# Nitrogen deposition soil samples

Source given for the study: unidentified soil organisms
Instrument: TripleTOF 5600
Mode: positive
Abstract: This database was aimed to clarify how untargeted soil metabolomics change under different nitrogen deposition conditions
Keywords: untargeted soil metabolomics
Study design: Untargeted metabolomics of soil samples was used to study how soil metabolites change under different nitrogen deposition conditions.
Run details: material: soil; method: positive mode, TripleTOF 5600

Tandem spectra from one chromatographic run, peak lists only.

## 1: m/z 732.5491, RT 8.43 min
280.264 = 100
263.239 = 57
732.541 = 54
453.294 = 42
407.299 = 40
245.222 = 40
453.333 = 38
435.319 = 30
165.163 = 14
165.128 = 11
149.134 = 11
453.353 = 9
189.164 = 9
163.145 = 8
111.120 = 5
109.107 = 5
384.315 = 4

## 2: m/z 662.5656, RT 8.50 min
365.304 = 100
336.183 = 34
337.184 = 32
347.295 = 23
383.228 = 19
644.448 = 11
383.308 = 11
280.262 = 10
338.180 = 10
382.183 = 9
383.188 = 9
302.250 = 8
91.055 = 6
329.277 = 6
382.286 = 6
365.350 = 6
319.293 = 5
245.219 = 5
329.329 = 5
184.023 = 5
383.329 = 5
135.115 = 4

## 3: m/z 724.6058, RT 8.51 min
427.341 = 100
409.331 = 49
280.264 = 10
353.301 = 10
263.236 = 6
335.295 = 5

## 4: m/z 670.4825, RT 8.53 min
391.284 = 100
391.317 = 89
280.269 = 65
181.089 = 52
263.235 = 44
149.023 = 43
133.066 = 40
391.252 = 31
302.245 = 27
147.079 = 24
617.447 = 19
175.113 = 15
391.215 = 15
123.110 = 13
245.227 = 6
211.108 = 6
189.166 = 5

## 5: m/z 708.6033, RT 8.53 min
411.346 = 100
708.609 = 30
673.459 = 13
393.362 = 11
151.141 = 10
429.291 = 8
428.338 = 8
375.375 = 6
319.311 = 5
429.330 = 5

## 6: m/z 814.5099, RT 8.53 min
814.500 = 100
779.530 = 61
761.542 = 40
535.328 = 22
411.315 = 22
455.316 = 21
779.692 = 20
163.073 = 19
325.137 = 13
145.064 = 6
67.053 = 4
107.089 = 3

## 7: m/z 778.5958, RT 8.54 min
280.263 = 100
453.336 = 99
263.236 = 56
499.356 = 52
393.316 = 23
245.227 = 19
375.308 = 18
435.326 = 16
481.328 = 12
365.312 = 11
499.318 = 11
778.590 = 11
725.508 = 10
499.250 = 10
481.276 = 10
163.145 = 10
95.084 = 9
463.341 = 9
135.116 = 9
743.454 = 9
481.380 = 8
114.089 = 7

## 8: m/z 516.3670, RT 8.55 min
516.361 = 100
435.320 = 90
393.309 = 90
453.325 = 87
499.329 = 64
481.326 = 49
375.302 = 46
463.316 = 45
215.177 = 42
421.309 = 41
177.162 = 26
365.310 = 25
253.197 = 24
443.308 = 24
481.367 = 23
275.197 = 22
189.161 = 18
201.164 = 18
241.188 = 17
339.307 = 17
469.332 = 16
251.152 = 16

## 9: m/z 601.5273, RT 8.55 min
305.247 = 100
322.271 = 89
583.472 = 9
221.156 = 9
179.141 = 9
245.221 = 9
81.071 = 6
95.088 = 5
280.259 = 5
322.233 = 5

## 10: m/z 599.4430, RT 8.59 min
567.411 = 100
173.133 = 49
298.179 = 43
185.133 = 38
599.442 = 38
315.213 = 33
133.100 = 27
175.144 = 27
411.333 = 25
393.307 = 25
339.290 = 23
95.085 = 23
119.088 = 22
297.225 = 21
492.302 = 21
263.194 = 20
429.316 = 19
101.062 = 19
221.131 = 18
121.104 = 17
167.149 = 16
151.113 = 15

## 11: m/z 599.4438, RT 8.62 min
599.446 = 100
581.443 = 43
545.407 = 41
95.087 = 35
549.402 = 33
191.137 = 27
581.455 = 26
545.395 = 25
183.120 = 19
175.149 = 19
121.110 = 18
151.111 = 17
139.115 = 17
195.122 = 15
185.132 = 15
119.089 = 12
85.067 = 10
145.100 = 9
111.081 = 7
289.206 = 6
211.149 = 5

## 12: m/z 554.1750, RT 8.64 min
355.067 = 100
371.098 = 60
281.051 = 42
223.063 = 34
266.998 = 29
207.030 = 23
73.048 = 12
297.078 = 7
265.021 = 5

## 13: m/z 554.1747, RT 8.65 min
355.069 = 100
371.099 = 70
266.999 = 46
223.063 = 44
281.049 = 38
207.032 = 23
73.048 = 13
297.079 = 6
265.022 = 5
341.014 = 4

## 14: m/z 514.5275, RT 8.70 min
258.271 = 100
257.267 = 62
259.273 = 31
256.265 = 19

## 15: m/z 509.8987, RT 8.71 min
256.262 = 100
145.063 = 13
133.064 = 11
163.075 = 10
107.053 = 10
105.071 = 8
189.089 = 6
277.113 = 6
274.103 = 4

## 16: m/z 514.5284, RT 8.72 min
258.268 = 100
257.265 = 42
259.271 = 39
256.261 = 13

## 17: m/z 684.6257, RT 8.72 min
429.367 = 100
411.348 = 100
256.260 = 34
258.270 = 25
429.339 = 24
257.267 = 21
271.202 = 17
259.260 = 8
259.275 = 8
624.457 = 8
257.188 = 7
631.497 = 6
393.366 = 6
95.085 = 6
299.234 = 6
393.335 = 5
97.064 = 5
375.315 = 5
341.272 = 5
109.065 = 5
327.296 = 5
256.280 = 5

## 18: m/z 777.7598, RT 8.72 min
522.501 = 100
394.874 = 39
523.009 = 26
403.883 = 14
404.389 = 11
395.373 = 9

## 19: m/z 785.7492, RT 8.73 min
530.492 = 100
402.863 = 95
403.365 = 39
275.236 = 31
530.991 = 27
658.117 = 21
522.511 = 19
394.871 = 18
275.738 = 10
403.879 = 9
403.869 = 5
677.631 = 5

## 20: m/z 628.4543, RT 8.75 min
256.262 = 100
282.281 = 34
315.234 = 28
373.186 = 22
133.064 = 18
347.254 = 16
163.076 = 14
149.135 = 12
147.079 = 12
107.048 = 11
181.088 = 11
219.105 = 9
223.131 = 9
331.149 = 7
145.065 = 6
628.450 = 6
265.253 = 6
121.068 = 6
173.085 = 5
257.263 = 5
239.098 = 5
159.082 = 4

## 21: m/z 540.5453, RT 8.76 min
257.267 = 100
258.269 = 86
256.262 = 40
284.289 = 36
283.283 = 30
259.270 = 25
285.288 = 15
249.249 = 10
282.283 = 9
248.247 = 9
268.260 = 8
267.258 = 5
266.250 = 5
191.178 = 5
150.136 = 4

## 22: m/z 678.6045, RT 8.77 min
379.326 = 100
361.305 = 31
397.342 = 13
397.304 = 11
247.238 = 10
325.295 = 5
81.068 = 4
209.122 = 4

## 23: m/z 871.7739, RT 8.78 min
449.869 = 100
309.237 = 67
450.376 = 42
449.369 = 35
591.010 = 33
590.494 = 30
572.413 = 26
590.518 = 25
308.741 = 22
590.007 = 17
338.195 = 15
339.193 = 13
336.203 = 13
590.434 = 10
309.737 = 10
449.903 = 9
410.309 = 8
336.188 = 8
282.278 = 5

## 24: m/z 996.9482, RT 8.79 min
575.035 = 100
574.532 = 59
575.531 = 38
434.408 = 15
433.891 = 15
301.250 = 11
442.386 = 8
434.395 = 8
441.880 = 7
434.897 = 6
715.657 = 5
301.753 = 5
293.262 = 4
442.905 = 4

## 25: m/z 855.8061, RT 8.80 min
574.530 = 100
575.030 = 50
433.901 = 41
293.264 = 15
434.396 = 15
442.907 = 8
575.535 = 6
413.403 = 6
395.387 = 5

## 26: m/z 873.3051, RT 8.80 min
451.377 = 100
450.875 = 87
339.205 = 75
592.006 = 75
592.511 = 64
282.278 = 59
591.503 = 52
433.896 = 36
619.459 = 33
574.529 = 32
340.204 = 30
451.870 = 29
341.202 = 29
293.266 = 23
620.479 = 22
283.283 = 17
338.215 = 16
575.016 = 15
442.915 = 14
338.195 = 14
247.241 = 13
434.407 = 11

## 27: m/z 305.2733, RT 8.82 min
91.056 = 100
213.239 = 77

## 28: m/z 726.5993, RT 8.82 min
445.331 = 100
427.315 = 52
427.366 = 37
409.314 = 27
282.274 = 25
427.387 = 23
313.258 = 22
301.185 = 22
285.185 = 12
691.456 = 11
673.498 = 11
303.201 = 10
241.193 = 9
427.344 = 9
399.329 = 8
69.073 = 8
209.192 = 8
133.106 = 7
261.185 = 7
257.228 = 7
445.368 = 6
151.157 = 5

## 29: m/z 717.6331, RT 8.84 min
681.592 = 100
663.576 = 60
384.327 = 35
417.341 = 27
699.603 = 23
401.356 = 14
699.586 = 13
372.329 = 13
400.323 = 13
399.330 = 11
304.260 = 10
382.319 = 5

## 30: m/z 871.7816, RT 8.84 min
449.872 = 100
309.237 = 90
590.503 = 62
591.013 = 34
590.438 = 30
449.369 = 27
572.433 = 21
450.366 = 19
308.739 = 19
309.745 = 17
590.529 = 11
450.395 = 9
590.408 = 8
590.019 = 8
352.253 = 8
572.413 = 7
590.000 = 7
334.238 = 6
590.986 = 5
409.345 = 4
401.343 = 4
384.326 = 4

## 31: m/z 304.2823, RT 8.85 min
212.232 = 100
91.055 = 84
58.069 = 14

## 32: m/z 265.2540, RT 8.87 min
83.085 = 100
81.071 = 88
121.100 = 66
93.069 = 65
247.241 = 64
97.101 = 63
69.070 = 63
55.055 = 62
95.085 = 54
67.055 = 50
79.055 = 43
109.099 = 43
135.116 = 42
149.130 = 32
107.087 = 30
57.071 = 26
111.078 = 25
41.042 = 22
111.114 = 21
71.085 = 18
97.062 = 17
125.093 = 17

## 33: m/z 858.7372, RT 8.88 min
415.414 = 100
379.393 = 70
577.467 = 29
397.405 = 20
361.380 = 16
97.102 = 5
111.117 = 4

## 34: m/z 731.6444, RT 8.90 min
591.510 = 100
339.204 = 93
450.872 = 77
449.321 = 70
304.266 = 66
619.482 = 64
450.301 = 62
450.362 = 62
309.236 = 54
449.874 = 52
450.373 = 52
336.199 = 45
309.736 = 41
309.753 = 39
282.272 = 38
451.325 = 35
449.295 = 35
591.536 = 34
282.288 = 30
304.253 = 27
450.847 = 22
450.314 = 22

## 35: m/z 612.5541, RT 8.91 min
282.279 = 100
331.280 = 14
265.251 = 14
247.235 = 14
330.276 = 11
133.064 = 8
121.103 = 7
331.147 = 7
177.166 = 6
135.117 = 5
612.555 = 5
119.086 = 5
331.307 = 5
97.103 = 4
81.072 = 4

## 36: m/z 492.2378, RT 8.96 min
163.072 = 100
145.065 = 70
133.063 = 58
107.049 = 49
159.078 = 47
105.067 = 44
189.091 = 37
325.145 = 24
457.403 = 23
147.080 = 23
121.063 = 22
177.089 = 21
235.069 = 18
165.091 = 14
79.055 = 13
245.092 = 13
128.062 = 12
115.052 = 11
457.334 = 11
181.104 = 11
171.075 = 10
339.149 = 10

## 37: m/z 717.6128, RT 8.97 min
681.586 = 100
663.567 = 37
663.596 = 27
384.327 = 25
417.343 = 19
401.356 = 16
665.590 = 12
382.310 = 12
681.545 = 9
681.645 = 8
105.069 = 7
399.342 = 6
699.641 = 5
372.321 = 5
367.300 = 5
400.331 = 4

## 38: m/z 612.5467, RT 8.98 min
282.276 = 100
330.269 = 35
265.254 = 27
331.280 = 27
594.409 = 19
133.066 = 15
423.313 = 13
247.241 = 13
331.150 = 10
121.075 = 7
559.453 = 7
97.100 = 6
135.118 = 6
577.427 = 5
170.153 = 5
149.132 = 5
341.200 = 4

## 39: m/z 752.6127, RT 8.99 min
471.353 = 100
752.612 = 99
219.167 = 97
435.392 = 82
735.542 = 71
282.275 = 66
671.448 = 34
235.157 = 30
434.392 = 27
91.057 = 25
717.506 = 18
175.154 = 17
163.117 = 17
161.132 = 17
453.342 = 14
425.336 = 14
135.122 = 11
253.196 = 10
95.088 = 6

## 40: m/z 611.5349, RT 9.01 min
330.275 = 100
304.265 = 16
576.394 = 7
576.448 = 7
330.243 = 6
355.067 = 5
425.329 = 5

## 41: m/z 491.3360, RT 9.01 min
456.377 = 100
438.366 = 67
362.186 = 43
474.311 = 34
491.331 = 20
306.120 = 20
382.344 = 16
250.066 = 15
364.327 = 15
418.255 = 14
418.238 = 13
318.325 = 6
363.319 = 6
361.048 = 5
362.211 = 5

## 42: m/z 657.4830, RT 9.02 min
639.589 = 100
657.480 = 83
603.442 = 79
270.283 = 53
271.282 = 47
358.304 = 41
301.140 = 37
347.185 = 33
149.100 = 18
81.070 = 16
384.322 = 14
316.251 = 13
246.193 = 11
358.332 = 7
173.135 = 5
145.106 = 4

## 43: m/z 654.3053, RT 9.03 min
654.299 = 100
282.275 = 84
133.062 = 47
163.074 = 29
181.088 = 26
219.099 = 18
265.256 = 18
457.366 = 16
637.464 = 16
147.079 = 15
249.146 = 14
145.064 = 14
171.082 = 13
619.420 = 12
373.184 = 12
121.065 = 12
439.364 = 10
107.050 = 10
636.514 = 9
636.557 = 9
207.099 = 9
295.132 = 9

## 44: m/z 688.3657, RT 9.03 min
671.344 = 100
105.072 = 85
652.584 = 60
431.227 = 56
285.172 = 47
551.284 = 43
671.319 = 39
413.216 = 28
549.267 = 23
395.200 = 20
387.338 = 16
371.316 = 16
402.354 = 15
591.452 = 14
129.057 = 13
385.329 = 13
511.256 = 12
271.138 = 11
411.208 = 10
670.507 = 10
211.133 = 10
483.171 = 9

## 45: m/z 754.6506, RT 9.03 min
455.371 = 100
437.364 = 33
282.278 = 18
363.333 = 12
437.343 = 12
474.304 = 6
473.417 = 5

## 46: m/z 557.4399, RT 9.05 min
557.436 = 100
270.283 = 68
483.412 = 27
391.357 = 21
409.350 = 17
465.406 = 14
373.339 = 13
539.437 = 10
522.425 = 8
83.085 = 6
81.073 = 6
177.159 = 6
256.264 = 5
539.423 = 5
539.467 = 5
409.387 = 4
177.097 = 4
123.122 = 4
107.085 = 3
69.070 = 3
97.102 = 3

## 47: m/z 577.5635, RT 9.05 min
397.346 = 100
270.280 = 87
282.282 = 44
296.294 = 37
308.295 = 25
291.271 = 19
265.254 = 12
279.266 = 9
135.118 = 5
95.085 = 5
83.085 = 5
184.165 = 5
123.116 = 5
273.269 = 4
261.256 = 4
149.136 = 4

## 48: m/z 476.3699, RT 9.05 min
195.034 = 100
441.383 = 84
441.338 = 54
409.314 = 52
367.324 = 50
331.326 = 47
313.277 = 43
349.338 = 43
441.412 = 36
441.357 = 30
137.128 = 25
307.300 = 25
476.365 = 25
441.299 = 24
309.279 = 20
123.116 = 19
459.280 = 18
81.071 = 18
353.297 = 16
107.087 = 15
423.380 = 15
255.173 = 14

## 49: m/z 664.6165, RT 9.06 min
308.294 = 100
611.439 = 37
270.282 = 37
291.270 = 28
273.254 = 25
270.267 = 20
109.104 = 19
83.084 = 16
81.074 = 16
647.434 = 15
611.480 = 15
128.106 = 14
175.137 = 12
308.315 = 11
282.274 = 10
121.106 = 10
217.190 = 9
123.123 = 7
335.249 = 5
95.087 = 4

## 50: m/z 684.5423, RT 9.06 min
531.403 = 100
337.270 = 64
649.480 = 50
666.577 = 37
613.485 = 34
269.178 = 28
631.483 = 27
648.643 = 20
229.144 = 20
369.254 = 15
531.366 = 15
491.376 = 13
567.517 = 13
149.134 = 12
491.388 = 12
429.089 = 11
386.338 = 10
667.500 = 10
121.102 = 9
595.509 = 6
261.217 = 6
227.121 = 6

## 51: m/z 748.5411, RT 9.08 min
721.588 = 100
730.445 = 59
713.542 = 26
695.505 = 23
685.432 = 23
586.503 = 21
449.361 = 14
443.360 = 14
384.327 = 13
177.089 = 12
586.527 = 11
568.507 = 10
163.071 = 8
730.481 = 6

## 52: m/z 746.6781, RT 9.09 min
665.591 = 100
711.579 = 73
384.323 = 50
701.640 = 49
701.602 = 47
683.600 = 34
401.358 = 31
683.632 = 30
643.609 = 29
381.386 = 28
729.544 = 17
465.419 = 14
429.373 = 13
693.523 = 13
675.536 = 13
337.110 = 12
693.491 = 9
401.346 = 6
159.115 = 6

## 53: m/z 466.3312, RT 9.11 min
449.297 = 100
430.385 = 49
187.072 = 44
187.098 = 24
207.067 = 17
147.080 = 14
449.389 = 13
431.286 = 12
80.050 = 8
431.301 = 6
431.347 = 6

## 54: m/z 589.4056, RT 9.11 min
177.055 = 100
589.403 = 81
409.345 = 22
145.028 = 17
427.354 = 8
282.286 = 5

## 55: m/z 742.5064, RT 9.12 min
742.502 = 100
657.429 = 27
675.451 = 13
639.429 = 7
675.421 = 5
461.320 = 4
265.184 = 4
689.469 = 3
449.287 = 3
725.535 = 3
515.345 = 3
281.050 = 3
497.332 = 2
267.000 = 2
469.331 = 2
442.393 = 2
693.467 = 2
621.426 = 2
423.348 = 2
349.238 = 1
453.291 = 1
331.229 = 1

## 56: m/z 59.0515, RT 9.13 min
43.021 = 100
42.012 = 13
41.042 = 8
44.026 = 7
59.050 = 6

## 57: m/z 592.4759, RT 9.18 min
557.439 = 100
483.402 = 30
465.388 = 26
391.353 = 14
465.407 = 10
539.434 = 8
409.366 = 7
373.347 = 5

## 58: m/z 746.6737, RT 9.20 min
665.591 = 100
701.612 = 44
401.350 = 32
384.323 = 32
683.605 = 24
746.669 = 8

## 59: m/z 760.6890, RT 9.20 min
665.596 = 100
701.617 = 49
401.353 = 36
384.326 = 34
683.607 = 20
760.694 = 14
355.299 = 4

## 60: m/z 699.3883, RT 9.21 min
663.586 = 100
681.588 = 81
382.308 = 36
681.515 = 21
399.330 = 17
417.358 = 17
384.324 = 16
401.359 = 15
105.068 = 12
365.292 = 12
663.522 = 11
400.315 = 10
699.384 = 9
682.428 = 9
682.546 = 9
645.634 = 8
131.084 = 7
399.348 = 7
417.320 = 5
682.502 = 4
149.136 = 4

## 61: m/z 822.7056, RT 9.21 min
122.096 = 100
665.605 = 52
701.619 = 41
705.632 = 36
804.578 = 34
705.668 = 25
701.596 = 25
401.352 = 16
776.502 = 15
384.332 = 14
701.644 = 14
805.610 = 11
683.618 = 10
787.573 = 8
787.597 = 8
235.214 = 6
401.363 = 5
386.338 = 5
384.317 = 5

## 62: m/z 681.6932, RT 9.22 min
645.623 = 100
381.382 = 36
663.634 = 29
364.356 = 17
646.632 = 8
100.113 = 8

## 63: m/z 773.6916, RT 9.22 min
645.621 = 100
720.545 = 91
773.687 = 90
684.633 = 66
665.586 = 58
755.567 = 54
740.617 = 46
381.396 = 41
740.550 = 34
740.580 = 31
387.285 = 28
381.374 = 27
364.356 = 27
72.085 = 24
81.074 = 23
401.351 = 23
74.097 = 22
738.528 = 15
719.552 = 15
684.544 = 15
666.600 = 15
702.628 = 11
